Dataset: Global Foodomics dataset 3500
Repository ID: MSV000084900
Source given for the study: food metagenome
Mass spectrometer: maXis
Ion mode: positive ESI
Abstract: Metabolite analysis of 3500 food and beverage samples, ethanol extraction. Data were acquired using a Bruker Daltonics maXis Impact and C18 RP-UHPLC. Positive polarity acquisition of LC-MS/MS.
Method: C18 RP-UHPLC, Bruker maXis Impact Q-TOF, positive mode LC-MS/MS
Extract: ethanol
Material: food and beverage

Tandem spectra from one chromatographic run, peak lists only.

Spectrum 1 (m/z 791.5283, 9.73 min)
below 5%: 185.0757, 198.9751, 609.4501, 789.5089
5-20%: 497.3126, 498.3150, 535.2896, 536.2922
20-50%: 184.0725
above 50% of base peak: 791.5296

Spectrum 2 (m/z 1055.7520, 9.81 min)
below 5%: 557.3738
5-20%: 541.3740, 780.5451
20-50%: 540.3710
above 50% of base peak: 539.3724

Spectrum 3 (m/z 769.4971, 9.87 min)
below 5%: 196.0027, 598.4839
5-20%: 575.4973, 756.5533, 767.5039, 769.4938
20-50%: 195.0027
above 50% of base peak: 184.0722

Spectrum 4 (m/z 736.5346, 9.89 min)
below 5%: 184.0697, 597.4928
above 50% of base peak: 736.5349

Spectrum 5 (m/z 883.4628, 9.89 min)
below 5%: 606.2390, 607.2440
5-20%: 306.9818, 605.2385, 880.4743, 881.4803
20-50%: 305.9790
above 50% of base peak: 883.4605

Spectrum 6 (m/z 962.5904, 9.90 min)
below 5%: 797.5325
5-20%: 681.3419, 682.3585, 683.3575, 736.5317, 737.5366, 796.5505
above 50% of base peak: 962.5868

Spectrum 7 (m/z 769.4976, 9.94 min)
5-20%: 756.5539, 769.4931
20-50%: 195.0023
above 50% of base peak: 184.0726

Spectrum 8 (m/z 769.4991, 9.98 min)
below 5%: 124.9983, 185.0747, 335.2530, 575.5004, 577.5175, 597.4811, 598.4858, 611.4608, 767.4958
5-20%: 756.5509, 769.4978
20-50%: 195.0015
above 50% of base peak: 184.0725

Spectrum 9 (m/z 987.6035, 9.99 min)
below 5%: 709.3838, 721.4743, 780.5467, 781.5601
5-20%: 681.3412
above 50% of base peak: 987.6024

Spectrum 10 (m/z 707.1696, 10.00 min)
above 50% of base peak: 707.1677

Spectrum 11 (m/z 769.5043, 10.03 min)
below 5%: 164.0103, 185.0735, 576.5051, 767.5022
5-20%: 597.4959, 599.4980, 756.5540
20-50%: 769.5153
above 50% of base peak: 184.0733, 195.0023

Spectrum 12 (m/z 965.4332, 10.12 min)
below 5%: 800.5261
5-20%: 195.0863, 519.2917, 799.5226
above 50% of base peak: 797.5170, 798.5213

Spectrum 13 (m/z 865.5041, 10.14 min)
below 5%: 520.2952, 559.2828
5-20%: 519.2904, 799.5270
above 50% of base peak: 797.5190, 798.5201

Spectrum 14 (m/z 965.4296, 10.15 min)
5-20%: 195.0861, 519.2880, 799.5261
20-50%: 798.5228
above 50% of base peak: 797.5187

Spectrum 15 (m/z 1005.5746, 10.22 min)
below 5%: 940.5985
5-20%: 939.5933
above 50% of base peak: 937.5865, 938.5894

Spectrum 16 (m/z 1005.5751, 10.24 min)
below 5%: 940.5924
20-50%: 939.5945
above 50% of base peak: 937.5864, 938.5902

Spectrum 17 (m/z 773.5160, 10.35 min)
below 5%: 124.9976, 335.2621, 496.2929, 497.3083, 520.2927, 577.5058, 629.5475, 756.5568, 770.5075, 771.5199
5-20%: 195.0020, 495.2910, 519.2914
20-50%: 184.0733
above 50% of base peak: 773.5181

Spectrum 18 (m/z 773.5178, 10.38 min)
below 5%: 124.9986, 185.0776, 496.2970, 520.3003, 629.5499, 630.5563, 756.5612, 770.5076, 771.5257
5-20%: 195.0005, 495.2952, 519.2932
20-50%: 184.0720
above 50% of base peak: 773.5170

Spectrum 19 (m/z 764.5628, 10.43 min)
below 5%: 186.0755, 226.9509, 597.4920, 761.5793
5-20%: 184.0713, 185.0763, 195.0021
above 50% of base peak: 764.5660

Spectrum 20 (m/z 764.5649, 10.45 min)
below 5%: 185.0743, 195.0027, 295.8977, 335.2547, 482.3090
5-20%: 184.0723
above 50% of base peak: 764.5655

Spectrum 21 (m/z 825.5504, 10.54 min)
below 5%: 317.8775
5-20%: 519.2930, 547.3271
above 50% of base peak: 825.5515

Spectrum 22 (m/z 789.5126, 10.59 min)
below 5%: 86.0950, 186.0781, 216.9232, 284.8119, 483.2973, 512.2930, 519.2906, 534.2832, 611.4755, 613.4824, 614.4807, 786.5954
5-20%: 185.0733, 511.2872, 533.2732, 787.5350
20-50%: 184.0733
above 50% of base peak: 789.5145

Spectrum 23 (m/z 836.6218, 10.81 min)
below 5%: 249.0050, 317.8759, 354.2780, 615.4896
5-20%: 353.2682, 375.2505, 579.2788, 775.5423
20-50%: 614.4822, 836.6235
above 50% of base peak: 613.4804

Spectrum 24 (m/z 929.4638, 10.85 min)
below 5%: 864.4818, 929.4536
5-20%: 863.4843
20-50%: 862.4803
above 50% of base peak: 861.4777

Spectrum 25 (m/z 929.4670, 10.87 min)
below 5%: 864.4735
5-20%: 583.2533
20-50%: 862.4821, 863.4810
above 50% of base peak: 861.4785

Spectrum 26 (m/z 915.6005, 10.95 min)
below 5%: 583.2686, 643.2715
5-20%: 659.3599, 861.4873
above 50% of base peak: 915.6013

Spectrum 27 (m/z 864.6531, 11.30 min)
below 5%: 226.9472, 317.8799, 605.2382, 697.4766, 727.5969, 728.6036
5-20%: 861.4740, 862.4825
above 50% of base peak: 864.6553

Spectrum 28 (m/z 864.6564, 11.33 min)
below 5%: 226.9501, 295.9027, 583.2580, 697.4891, 727.5968, 728.6008, 861.5504
5-20%: 861.4755, 862.4808
above 50% of base peak: 864.6540

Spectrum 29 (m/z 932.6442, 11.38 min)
below 5%: 158.9662, 861.6602, 930.6160
5-20%: 226.9509, 861.4805, 866.6567
20-50%: 865.6569, 929.2239, 930.2249
above 50% of base peak: 864.6555

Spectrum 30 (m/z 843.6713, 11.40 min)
below 5%: 425.3842, 626.6038
5-20%: 245.2251, 262.2537, 263.2346, 281.2648, 295.8886, 298.2706, 424.3740, 644.5973, 645.6006, 664.6132, 682.6298, 841.5468, 841.6505
20-50%: 280.2636, 663.6122, 681.6241, 839.6400, 840.6561
above 50% of base peak: 662.6076, 680.6195
